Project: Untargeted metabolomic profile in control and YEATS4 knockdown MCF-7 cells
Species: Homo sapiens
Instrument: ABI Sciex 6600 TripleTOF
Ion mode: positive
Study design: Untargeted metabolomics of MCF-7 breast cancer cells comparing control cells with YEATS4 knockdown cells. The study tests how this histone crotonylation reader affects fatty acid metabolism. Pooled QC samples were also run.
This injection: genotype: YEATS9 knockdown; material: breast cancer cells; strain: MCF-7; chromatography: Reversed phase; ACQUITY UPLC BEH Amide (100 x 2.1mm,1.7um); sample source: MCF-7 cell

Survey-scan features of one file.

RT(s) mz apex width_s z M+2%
243 301.156 1.9e5 3 1 -
243 244.088 1.4e5 4 1 -
243 230.079 7.8e4 7 1 -
243 470.205 2.3e4 4 1 -
243 211.083 2.2e4 6 1 -
243 135.125 2.0e4 4 - -
243 235.605 1.8e4 4 2 -
243 222.105 1.8e4 4 1 -
243 260.063 1.5e4 4 1 10
243 89.118 1.5e4 4 1 -
244 152.062 3.0e5 4 1 -
244 284.111 1.7e5 4 1 -
244 589.199 8.5e4 3 1 5
248 546.357 4.4e4 3 1 6
248 158.124 2.4e4 4 - -
248 159.118 3.3e4 3 1 -
251 223.117 6.0e4 3 1 -
251 256.975 2.7e4 9 - -
254 243.192 2.5e4 3 1 37
254 86.099 4.0e5 4 1 -
254 132.107 3.5e5 4 1 1
254 301.156 1.7e5 4 1 2
254 230.079 7.6e4 9 1 -
254 470.205 2.5e4 3 1 6
254 170.054 1.6e4 8 1 -
255 104.111 1.8e6 7 1 -
255 221.194 1.9e5 3 1 -
256 118.090 2.5e5 4 1 -
256 220.126 2.9e5 3 - -
256 242.109 3.7e4 4 - -
256 258.074 2.2e4 3 - -
256 202.115 1.9e4 4 - -
259 212.082 3.8e4 3 1 -
260 328.051 1.7e4 8 - -
260 218.148 4.0e6 4 1 1
261 159.070 8.2e4 4 1 -
261 435.288 2.7e4 3 1 -
261 321.251 2.5e4 3 1 -
261 248.035 4.3e4 4 1 7
261 188.011 3.8e4 4 - -
262 150.063 1.7e5 4 1 -
262 133.036 1.3e5 4 1 5
262 337.070 3.9e4 3 - -
262 319.111 2.9e4 4 - -
265 98.978 1.2e5 19 1 -
267 256.975 5.4e4 11 - -
269 198.095 4.7e4 4 1 -
270 71.954 1.6e4 20 - -
272 140.006 2.7e4 21 - -
276 414.015 6.2e4 4 1 14
276 288.995 4.7e4 4 1 11
276 163.975 4.4e4 5 - -
276 126.026 1.1e6 4 1 4
276 251.047 8.8e4 3 - -
276 501.086 8.5e4 3 1 -
276 626.108 6.7e4 3 - -
276 108.014 5.3e4 4 - -
276 395.041 3.7e4 3 1 -
276 376.066 2.5e4 3 - -
276 773.112 2.0e4 3 1 31
276 751.129 2.0e4 3 - -
276 628.103 1.5e4 3 - -
277 269.171 1.7e4 5 1 -
278 182.089 7.3e5 3 1 1
278 136.081 5.9e5 3 1 -
278 165.060 5.4e5 3 - -
278 305.137 3.9e5 3 1 2
278 123.048 2.0e5 3 - -
278 119.053 1.2e5 3 - -
278 147.049 9.7e4 3 1 -
278 91.057 4.8e4 3 1 -
278 95.052 2.8e4 3 1 -
278 280.061 2.7e4 3 1 -
278 401.118 2.7e4 3 - -
278 345.056 1.6e4 3 1 -
279 268.137 3.4e4 3 - -
279 337.119 2.3e4 2 - -
280 349.085 3.5e4 3 - -
280 216.063 1.9e4 7 - -
280 273.122 1.8e4 4 1 -
280 72.084 3.5e5 4 1 -
280 118.090 2.3e5 4 - -
280 285.087 8.1e4 3 - -
280 130.054 3.7e4 3 - -
281 241.088 5.6e4 3 1 -
281 219.106 3.5e4 3 - -
282 228.106 3.1e4 2 - -
282 229.164 7.7e4 3 - -
285 241.164 1.2e5 5 1 -
286 204.131 5.6e6 5 1 1
286 145.054 7.8e4 4 - -
286 407.256 5.3e4 3 1 -
286 85.030 2.8e4 5 - -
286 144.106 1.6e4 5 - -
287 262.175 5.6e4 4 1 -
289 188.081 8.2e4 6 1 6
289 309.150 6.6e4 7 1 7
289 131.085 2.1e4 3 - -
291 116.075 1.2e6 7 1 -
291 70.067 6.3e5 7 1 -
291 269.093 5.4e4 3 1 -
291 384.160 4.5e4 3 1 -
291 214.047 2.9e4 4 - -
294 189.093 3.2e4 3 - -
294 157.102 2.4e4 3 1 -
296 120.105 2.0e4 13 - -
300 248.159 2.5e4 4 1 -
302 314.800 3.4e4 9 - -
302 232.850 1.7e4 9 - -
304 176.883 5.6e5 6 1 18
304 136.944 1.3e5 5 1 13
304 234.926 1.2e5 4 1 20
304 332.908 4.6e4 4 1 30
304 290.895 3.9e4 4 - -
304 94.932 3.2e4 8 - -
304 192.913 2.7e4 4 - -
304 372.844 2.7e4 4 1 -
304 330.832 2.6e4 5 1 -
304 470.825 1.8e4 4 1 -
304 693.303 2.0e4 3 1 17
310 124.091 2.3e4 14 1 -
311 161.098 4.3e4 5 1 1
311 516.335 2.6e4 3 1 4
312 117.070 5.1e4 4 - -
312 116.074 6.6e4 14 - -
312 70.067 3.4e4 15 1 -
312 120.106 2.0e4 21 1 -
315 131.122 4.7e4 5 1 -
315 114.095 4.2e4 5 1 -
315 72.083 1.6e4 13 1 -
315 118.090 1.5e4 18 1 -
318 417.264 3.0e5 3 1 2
318 187.115 7.4e4 4 - -
320 170.124 3.8e4 4 1 -
320 741.781 1.7e4 3 1 11
321 722.803 3.0e4 3 2 -
322 110.030 2.0e4 3 - -
323 351.084 3.9e4 3 1 -
323 86.062 1.8e4 3 - -
325 90.058 1.7e5 6 1 -
325 203.147 5.3e4 4 - -
326 170.039 2.2e4 5 1 14
326 132.081 3.2e6 5 1 -
326 247.066 9.6e4 3 1 -
326 263.157 7.1e4 5 1 -
326 173.026 2.8e4 2 - -
326 154.063 1.7e4 5 - -
327 114.069 3.0e4 5 - -
329 120.070 4.0e5 3 1 -
329 74.062 1.9e5 3 1 -
329 102.058 1.3e5 3 1 -
329 188.110 1.1e5 4 - -
329 351.082 1.6e4 3 - -
330 305.082 9.6e4 2 - -
330 171.083 1.9e4 3 - -
332 162.119 4.3e5 3 1 -
332 164.036 2.2e5 4 1 -
332 352.012 3.7e4 7 - -
332 268.024 2.6e4 3 - -
332 246.042 1.8e4 5 - -
333 328.049 7.8e4 6 1 -
333 134.023 4.4e4 7 - -
333 184.101 1.0e5 4 1 -
334 298.037 4.1e4 7 1 -
334 574.069 1.8e4 5 1 -
335 269.010 1.9e6 5 1 1
335 187.002 9.0e5 6 1 1
335 433.023 4.8e5 4 1 2
335 515.030 4.7e5 4 1 3
335 292.971 3.1e5 6 1 1
335 538.992 2.8e5 5 1 -
335 620.999 2.3e5 4 1 -
335 456.985 2.3e5 5 1 -
335 597.036 2.2e5 4 1 4
335 104.995 2.1e5 6 1 -
335 703.006 1.8e5 4 1 -
335 374.978 1.7e5 6 1 -
335 679.045 1.6e5 4 1 5
335 785.014 1.5e5 4 1 -
335 351.016 1.4e5 5 - -
335 761.051 1.0e5 3 1 -
335 867.020 9.9e4 4 1 6
335 808.976 8.1e4 4 1 -
335 726.968 8.0e4 5 1 -
335 843.056 7.8e4 3 1 8
335 949.027 6.8e4 3 1 -
335 890.982 4.9e4 4 1 -
335 925.064 4.8e4 3 1 10
335 972.988 3.9e4 3 1 -
335 579.994 3.8e4 4 1 -
335 568.014 3.4e4 4 2 -
335 550.971 3.3e4 4 1 -
335 1031.032 3.2e4 3 1 18
335 650.021 3.1e4 4 1 -
335 1007.072 3.0e4 3 1 12
335 673.983 2.9e4 4 1 -
335 662.004 2.8e4 3 1 -
335 591.975 2.7e4 4 1 -
335 714.984 2.7e4 3 1 -
335 632.980 2.7e4 4 2 -
335 509.970 2.7e4 5 2 -
335 832.936 2.6e4 5 1 -
335 1054.997 2.5e4 3 1 -
335 755.992 2.3e4 4 1 -
335 744.009 2.2e4 3 2 -
335 767.972 2.2e4 4 1 -
335 603.956 2.2e4 5 1 -
335 732.032 2.1e4 4 1 -
335 685.963 2.1e4 4 1 -
335 497.987 2.0e4 4 - -
335 527.010 1.9e4 3 2 -
335 796.993 1.9e4 3 2 -
335 609.017 1.9e4 3 2 -
335 837.999 1.7e4 4 2 -
335 473.017 1.6e4 5 - -
335 849.980 1.6e4 3 - -
335 544.056 1.6e4 4 - -
335 660.992 1.6e4 5 - -
335 691.024 1.6e4 3 2 -
335 1137.001 1.5e4 3 1 23
335 1113.043 1.5e4 3 1 -
336 644.962 9.0e4 5 1 -
336 562.954 7.0e4 6 1 -
336 496.978 3.9e4 6 - -
336 578.985 3.1e4 6 - -
336 668.924 2.0e4 6 1 -
336 914.946 1.8e4 5 1 -
336 521.951 1.7e4 5 - -
336 996.950 1.6e4 4 1 -
336 226.997 1.4e5 8 1 -
336 144.989 5.6e4 7 - -
336 480.947 5.4e4 6 1 -
336 414.972 3.2e4 6 1 -
336 750.930 2.3e4 6 1 -
336 335.108 1.8e4 3 - -
336 586.914 1.7e4 6 - -
336 458.963 1.6e4 6 - -
337 250.959 6.9e4 8 - -
337 398.940 5.1e4 8 1 -
337 332.965 5.1e4 8 1 -
338 128.958 5.3e5 9 - -
338 316.933 5.0e4 8 - -
338 234.926 3.6e4 4 - -
338 284.020 2.4e4 2 - -
338 274.921 1.7e4 4 - -
339 120.007 3.7e4 4 - -
339 307.983 2.1e4 3 - -
339 265.970 1.7e4 4 - -
340 639.769 1.6e4 4 2 -
341 162.119 3.9e5 8 1 -
341 122.076 9.4e4 10 1 -
341 634.359 6.3e4 5 1 5
341 265.123 2.5e5 10 1 3
341 144.053 4.4e4 10 - -
342 156.082 1.6e4 8 1 -
343 132.081 1.7e4 8 1 -
346 124.091 4.7e4 10 1 -
346 148.047 4.5e4 4 - -
346 129.070 2.3e4 6 1 -
346 244.139 2.2e4 4 1 -
346 74.062 1.7e4 8 1 -
346 949.386 1.6e4 4 1 -
347 170.099 8.1e4 7 - -
347 120.069 2.5e4 8 1 -
347 217.138 1.6e4 6 1 -
348 229.164 3.7e4 4 - -
349 84.047 4.5e5 5 1 -
349 191.048 7.0e4 6 1 -
349 527.165 6.7e4 5 1 3
349 359.107 4.4e4 4 1 -
349 695.224 4.1e4 4 1 -
349 863.283 2.3e4 4 1 7
350 130.055 1.7e6 4 1 -
350 147.082 8.3e5 4 1 -
350 169.065 1.7e5 5 - -
350 151.053 7.7e4 5 - -
350 152.037 5.3e4 5 - -
350 101.074 2.1e4 4 - -
350 331.106 1.8e4 4 - -
352 110.112 3.5e4 4 - -
352 93.084 2.1e4 4 - -
353 106.053 2.0e4 4 1 -
353 745.456 1.0e6 3 1 7
353 767.437 5.0e4 3 1 7
354 241.164 1.4e5 4 1 1
356 146.124 1.5e6 3 - -
356 87.046 1.6e4 4 - -
359 385.144 2.2e4 5 - -
359 547.321 1.6e4 8 1 -
360 156.083 4.0e5 5 1 -
360 110.075 2.7e5 5 1 -
360 178.065 2.5e4 5 1 -
362 349.133 1.1e5 3 1 4
362 160.139 4.7e5 3 1 -
362 448.163 2.7e4 5 - -
363 705.276 2.5e4 3 1 -
364 962.392 1.6e4 4 1 11
364 356.091 1.6e4 4 1 -
364 258.121 1.4e7 4 1 1
364 515.234 9.2e5 3 1 3
364 794.333 5.2e5 4 1 7
364 104.110 2.3e5 4 1 -
364 1051.446 1.1e5 3 1 14
364 772.348 7.5e4 2 1 12
364 810.306 4.5e4 4 1 16
364 665.773 2.7e4 4 2 -
364 662.768 2.1e4 2 - -
364 262.114 2.0e4 4 - -
364 534.207 1.6e4 3 2 -
365 537.219 7.1e5 5 1 4
365 553.193 8.1e4 4 1 14
365 284.117 4.2e4 6 1 -
365 257.335 2.5e4 4 - -
365 523.221 1.9e4 4 1 8
366 280.103 5.1e5 7 1 2
366 221.027 2.1e4 6 1 -
366 362.098 6.7e4 7 1 -
366 734.305 2.4e4 3 1 -
366 361.101 2.1e4 6 - -
367 296.078 1.5e5 8 - -
367 70.066 1.7e4 5 1 -
367 159.082 1.8e5 4 - -
367 176.109 8.8e4 4 1 -
367 113.074 2.8e4 4 - -
367 477.188 2.3e4 3 - -
367 226.093 1.6e4 6 1 -
368 198.091 5.8e4 3 1 -
371 238.054 1.3e5 3 1 1
371 134.049 2.8e4 3 - -
371 195.009 2.1e4 3 - -
371 254.028 1.5e4 3 - -
371 216.071 4.2e5 3 1 1
371 431.137 1.3e5 3 - -
371 198.060 7.0e4 3 - -
371 453.119 2.9e4 3 1 -
372 375.215 1.8e4 4 - -
373 148.067 8.9e5 3 1 1
373 130.055 7.9e5 5 1 1
373 84.047 5.1e5 4 1 -
373 110.075 2.4e5 9 1 -
373 102.058 1.1e5 3 1 -
373 333.073 1.8e4 4 1 -
373 786.200 1.6e4 3 1 9
374 156.083 3.1e5 8 1 -
375 198.092 3.0e4 4 1 -
376 246.190 1.6e4 4 1 -
377 170.098 2.8e4 36 1 3
377 124.090 1.8e4 38 - -
378 615.199 2.2e4 4 1 17
378 308.104 3.8e6 4 1 3
378 179.055 2.2e5 5 1 4
378 233.067 4.8e4 5 1 6
378 666.162 3.5e4 3 1 7
378 162.027 2.8e4 4 - -
378 116.038 2.5e4 3 1 -
378 306.088 1.7e4 5 - -
379 330.086 1.9e5 7 1 5
379 134.049 5.1e4 4 1 -
379 346.060 4.7e4 6 1 13
379 405.225 2.0e4 3 1 -
379 745.442 1.7e4 3 1 -
379 417.225 1.6e4 4 - -
381 365.121 5.2e4 4 1 -
383 384.130 3.5e4 3 - -
383 276.177 1.8e4 7 1 -
383 242.088 3.5e4 3 - -
383 474.191 2.2e4 3 1 -
384 361.198 2.4e5 3 1 2
384 417.287 1.9e4 3 1 -
386 401.230 4.8e4 4 1 4
390 377.229 4.4e4 5 1 3
392 245.124 4.1e5 3 1 -
392 429.172 2.9e4 4 1 5
393 391.210 2.2e4 4 1 -
394 306.088 1.9e4 25 - -
395 246.166 2.2e4 5 1 -
395 331.124 2.0e4 4 - -
396 447.239 3.2e4 3 1 -
397 276.177 1.5e4 4 1 -
398 231.107 4.8e4 3 1 -
398 227.122 2.9e4 4 1 -
398 333.190 2.0e4 4 1 3
399 213.131 2.3e4 6 1 -
402 229.127 2.9e5 4 1 -
403 473.140 5.3e4 5 1 -
403 231.106 4.1e4 3 1 -
404 293.111 2.5e5 3 - -
405 565.163 9.4e4 3 1 9
405 426.067 6.1e4 3 1 5
405 348.085 1.8e6 9 1 1
405 276.130 2.1e4 3 1 -
406 363.202 1.7e4 3 1 -
407 625.142 3.2e4 3 1 -
407 955.194 3.0e4 5 1 10
407 608.116 8.4e5 4 1 4
407 204.095 4.3e5 5 1 1
407 138.060 3.0e5 4 1 -
407 405.026 1.3e5 3 1 3
407 168.071 1.1e5 4 1 -
407 422.054 6.4e4 3 1 -
